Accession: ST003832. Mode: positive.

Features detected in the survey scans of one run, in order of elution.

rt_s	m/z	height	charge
678	343.040	4.6e4	-
680	292.118	1.8e5	-
680	531.981	1.4e5	-
680	254.087	4.2e4	-
681	744.082	2.0e5	1
681	289.114	6.2e4	-
681	530.133	5.7e4	-
681	213.094	4.7e4	-
681	907.551	4.4e4	-
681	515.111	4.3e4	-
683	74.023	1.1e5	-
683	243.026	5.0e4	-
683	462.978	4.4e4	-
684	319.113	5.2e5	1
684	159.040	3.8e5	-
684	88.039	3.2e5	-
684	116.034	1.5e5	-
684	831.839	1.1e5	-
684	994.507	9.4e4	-
684	216.003	9.2e4	-
684	355.087	6.5e4	-
684	132.042	5.0e4	-
684	261.037	4.6e4	-
684	283.093	4.3e4	-
684	78.880	4.1e4	-
686	434.106	2.4e5	-
686	431.102	1.9e5	-
686	354.090	1.0e5	-
686	172.061	7.3e4	-
686	449.077	6.7e4	-
686	215.007	5.4e4	-
686	829.255	5.3e4	-
686	483.015	4.7e4	-
687	709.647	4.3e5	-
687	621.568	2.6e5	-
687	484.276	2.5e5	1
687	994.106	1.8e5	-
687	993.105	9.4e4	-
687	78.896	6.2e4	-
687	156.028	5.5e4	-
687	381.082	4.8e4	-
687	78.912	4.8e4	-
689	375.114	5.4e5	1
689	828.589	3.9e5	-
689	993.506	3.1e5	-
689	993.305	2.3e5	-
689	621.693	2.2e5	-
689	827.754	2.1e5	-
689	203.150	1.7e5	-
689	621.067	1.7e5	-
689	621.818	1.6e5	-
689	362.119	1.4e5	-
689	489.085	9.9e4	-
689	290.145	7.9e4	-
689	996.506	7.1e4	-
689	158.081	4.3e4	-
690	621.443	3.6e5	-
690	287.087	2.0e5	-
690	158.045	1.0e5	-
690	360.113	9.6e4	-
690	365.069	9.1e4	-
690	269.076	5.2e4	-
690	685.179	4.2e4	-
692	448.022	5.5e4	-
692	307.066	5.2e4	-
692	241.082	5.1e4	-
692	262.139	4.4e4	-
693	827.921	4.9e5	3
693	631.170	4.1e5	1
693	350.155	3.4e5	1
693	993.706	2.8e5	-
693	452.151	1.2e5	-
693	249.071	1.0e5	-
693	408.161	8.4e4	-
693	404.024	6.0e4	-
693	187.000	5.8e4	-
693	406.019	5.8e4	-
693	475.203	4.9e4	-
695	710.648	3.3e5	-
695	993.906	2.7e5	-
695	994.307	1.2e5	-
695	424.156	9.1e4	-
695	405.022	6.3e4	-
695	711.077	4.3e4	-
695	126.055	4.2e4	-
696	180.087	4.0e5	-
696	363.150	3.9e5	1
696	828.923	1.6e5	-
696	621.943	9.3e4	-
698	447.018	4.1e5	-
698	462.992	1.9e5	1
698	194.118	1.3e5	-
698	482.997	1.1e5	-
698	172.116	9.9e4	-
698	469.000	6.8e4	-
698	177.087	4.7e4	-
699	246.985	4.7e5	1
699	621.317	3.5e5	-
699	621.192	2.6e5	-
699	263.087	1.5e5	-
699	829.089	1.1e5	-
699	446.022	1.0e5	-
699	623.442	9.9e4	-
699	712.790	9.2e4	-
699	355.027	6.4e4	-
699	268.967	6.1e4	-
699	996.905	5.8e4	-
699	623.191	5.8e4	2
699	831.588	5.2e4	-
699	461.996	5.1e4	-
699	410.073	4.7e4	-
699	862.924	4.5e4	-
699	388.087	4.4e4	-
701	252.993	3.7e5	1
701	330.029	1.2e5	-
701	408.106	5.9e4	-
701	291.082	5.5e4	-
701	184.067	4.7e4	-
701	622.068	4.6e4	-
702	181.008	4.1e5	-
702	623.567	6.6e4	-
702	196.982	6.5e4	-
702	334.984	5.6e4	-
702	394.090	5.4e4	-
702	768.080	5.3e4	-
702	295.051	4.6e4	-
704	338.071	2.3e5	1
704	311.112	9.7e4	-
704	645.130	8.7e4	-
704	215.066	4.7e4	-
704	230.027	4.2e4	-
705	290.098	4.6e5	1
705	712.361	2.8e5	-
705	746.098	2.0e5	1
705	343.084	1.5e5	-
705	351.066	5.7e4	-
705	308.108	5.5e4	-
707	362.062	2.1e5	-
707	322.070	6.5e4	-
707	250.051	5.4e4	-
708	712.504	2.6e5	-
708	234.077	1.9e5	-
708	149.077	7.2e4	-
710	712.647	1.7e5	-
710	623.317	8.2e4	-
710	172.024	4.6e4	-
711	238.038	1.1e5	-
711	70.570	4.4e4	-
713	340.028	8.1e4	-
714	996.705	7.3e4	-
714	184.108	4.2e4	-
716	712.075	2.2e5	-
716	164.103	2.1e5	-
716	831.088	1.3e5	-
716	906.008	7.6e4	-
716	157.170	5.7e4	-
717	712.218	2.7e5	-
717	231.043	1.4e5	-
717	613.210	1.4e5	1
717	711.931	1.3e5	1
717	613.106	1.3e5	1
717	189.179	1.3e5	-
717	618.162	1.3e5	-
717	651.114	1.2e5	1
717	146.165	1.0e5	-
717	613.116	9.7e4	-
717	191.139	6.5e4	-
717	705.936	6.5e4	-
717	70.570	5.4e4	-
717	824.245	4.3e4	-
719	669.078	3.9e5	1
719	830.922	1.7e5	-
719	484.116	1.5e5	1
719	831.254	9.7e4	2
719	298.187	7.5e4	-
719	185.038	6.9e4	-
719	831.841	5.8e4	-
720	657.123	1.2e5	1
720	641.148	1.2e5	-
720	613.199	1.1e5	-
720	612.126	9.3e4	-
720	454.096	7.0e4	-
720	308.081	4.8e4	-
720	831.422	4.8e4	3
720	375.223	4.6e4	-
722	259.092	1.2e5	-
722	175.181	9.3e4	-
722	117.113	7.8e4	-
722	324.085	7.3e4	-
722	195.025	5.8e4	-
722	590.088	5.2e4	-
722	916.834	5.1e4	-
722	997.105	5.1e4	-
722	691.135	4.8e4	-
724	270.148	2.8e5	-
724	556.137	2.1e5	1
724	278.087	1.1e5	-
724	310.086	9.9e4	-
724	207.109	5.4e4	-
724	236.051	4.9e4	-
724	284.098	4.6e4	-
724	159.186	4.3e4	-
725	245.077	2.0e5	-
725	464.097	1.5e5	1
727	247.056	1.0e5	-
728	524.969	1.8e5	1
728	319.077	6.5e4	-
728	322.077	5.7e4	-
730	507.942	2.8e5	1
730	249.071	2.7e5	1
730	506.944	1.8e5	-
730	505.004	8.2e4	-
730	711.125	7.0e4	-
730	428.084	6.5e4	-
730	259.021	4.6e4	-
731	548.969	5.0e5	1
731	547.972	2.7e5	-
731	97.029	1.2e5	-
731	97.027	1.0e5	-
731	194.016	5.0e4	-
733	506.958	2.1e5	-
733	323.058	1.5e5	-
733	523.972	1.1e5	-
733	991.915	7.4e4	-
733	565.996	5.9e4	-
733	564.946	5.8e4	-
733	562.966	4.2e4	-
734	338.065	5.2e5	1
734	507.955	3.5e5	-
734	504.003	2.5e5	-
734	444.031	1.5e5	-
734	447.022	1.4e5	1
734	320.054	1.4e5	-
734	201.039	1.0e5	-
734	529.938	9.2e4	-
734	992.911	7.8e4	-
734	363.050	6.7e4	-
734	365.082	6.5e4	-
734	528.940	5.4e4	-
734	191.012	5.1e4	-
736	364.098	4.4e5	1
736	215.081	1.2e5	-
736	360.047	4.7e4	-
737	243.026	5.7e4	-
739	384.077	1.7e5	1
739	310.008	1.3e5	-
739	292.982	5.4e4	-
740	189.160	2.1e5	1
742	389.032	1.0e5	1
742	307.076	8.5e4	-
742	264.071	6.3e4	-
742	699.968	5.3e4	-
742	210.061	4.4e4	-
742	230.990	4.3e4	-
744	297.056	1.9e5	1
744	341.003	1.2e5	-
744	256.030	8.9e4	-
744	331.007	6.1e4	-
744	322.992	4.3e4	-
744	289.980	4.2e4	-
745	215.016	3.9e5	1
747	236.998	1.1e5	-
748	369.249	3.3e5	1
748	609.075	8.8e4	-
750	606.084	7.3e4	-
750	508.959	6.3e4	-
751	130.050	3.6e5	-
751	505.960	1.1e5	-
751	546.988	6.2e4	-
751	547.988	5.9e4	-
751	114.045	4.6e4	-
753	116.071	3.1e5	1
753	505.974	1.1e5	-
753	506.972	8.0e4	-
753	507.970	7.9e4	-
753	356.075	6.9e4	-
754	133.097	5.2e5	1
754	115.087	6.6e4	-
754	548.986	5.1e4	-
756	384.053	7.1e4	-
759	271.006	9.0e4	-
760	188.055	1.4e5	-
760	266.050	6.0e4	-
760	286.980	5.8e4	-
762	328.075	3.8e5	1
762	102.055	2.6e5	-
762	263.087	1.2e5	-
762	344.049	8.8e4	-
762	307.089	5.2e4	-
762	362.071	4.5e4	-
764	292.988	1.7e5	1
764	221.003	5.1e4	-
770	424.102	2.5e5	1
770	199.143	5.6e4	-
770	446.083	4.9e4	-
771	144.102	2.5e5	1
776	142.948	6.6e4	-
778	146.165	1.5e5	-
779	328.057	4.7e5	1
779	309.079	2.9e5	-
779	367.093	1.1e5	-
779	350.039	7.1e4	-
779	231.043	6.7e4	-
779	100.087	5.2e4	-
779	331.061	4.5e4	-
779	288.064	4.5e4	-
781	177.033	1.1e5	-
781	344.031	6.5e4	-
781	193.143	5.0e4	-
788	548.973	1.9e5	1
788	589.985	1.5e5	-
788	570.954	6.4e4	-
790	988.822	8.6e4	-
790	566.968	6.0e4	-
791	599.065	8.4e4	-
791	567.966	4.2e4	-
793	586.994	1.4e5	1
793	545.965	8.2e4	1
793	467.108	7.1e4	-
793	565.985	6.1e4	-
793	180.045	4.4e4	-
793	563.976	4.3e4	-
795	545.981	1.4e5	1
795	988.765	1.2e5	-
795	598.068	1.0e5	-
795	152.057	8.7e4	-
795	405.009	6.4e4	-
795	190.050	5.7e4	-
795	603.024	5.4e4	-
795	406.006	5.3e4	-
795	590.986	4.9e4	-
795	250.038	4.8e4	-
795	562.993	4.8e4	-
795	604.021	4.3e4	-
796	548.956	8.2e4	1
798	988.469	9.1e4	-
798	988.704	8.1e4	-
798	988.999	6.5e4	-
799	177.087	7.6e4	-
801	155.048	8.4e4	-
801	988.411	6.5e4	-
802	988.588	1.0e5	-
802	988.880	8.4e4	-
802	988.528	8.4e4	-
804	988.647	1.2e5	-
804	988.353	4.5e4	-
807	144.928	4.4e4	-
815	988.943	4.4e4	-
816	129.102	9.1e4	-
816	90.094	8.9e4	-
816	366.214	7.8e4	-
818	246.181	4.4e5	1
818	146.165	4.1e5	1
818	154.124	2.6e5	-
818	199.091	1.4e5	-
818	136.100	1.1e5	-
818	176.139	1.0e5	-
818	89.107	1.0e5	-
818	177.109	8.5e4	-
818	179.035	6.8e4	-
818	154.130	6.6e4	-
818	84.081	6.0e4	-
819	714.809	1.9e5	-
819	779.790	1.5e5	-
819	137.117	1.0e5	-
819	779.243	8.6e4	-
819	191.077	6.6e4	-
819	857.669	6.3e4	-
819	857.866	4.6e4	-
821	857.368	1.0e5	-
821	779.972	8.3e4	-
826	234.982	8.7e4	-
827	780.153	5.8e4	-
827	780.243	4.2e4	-
829	857.968	5.2e4	-
829	709.789	4.9e4	-
830	779.426	1.4e5	-
832	714.474	1.4e5	-
832	988.707	6.5e4	-
833	714.641	2.7e5	3
833	714.725	2.2e5	-
833	779.608	2.0e5	-
833	779.517	1.9e5	-
833	779.699	1.6e5	-
833	70.065	1.5e5	-
833	388.022	1.3e5	-
833	857.268	1.2e5	2
833	857.469	1.1e5	-
833	779.335	8.8e4	1
833	476.196	8.0e4	-
833	857.167	7.0e4	-
833	347.072	6.5e4	-
833	709.090	6.3e4	-
833	199.143	6.0e4	-
833	422.035	5.8e4	-
833	492.182	5.4e4	-
833	407.054	5.3e4	-
833	703.079	5.3e4	-
835	367.134	5.3e5	1
835	380.129	2.8e5	-
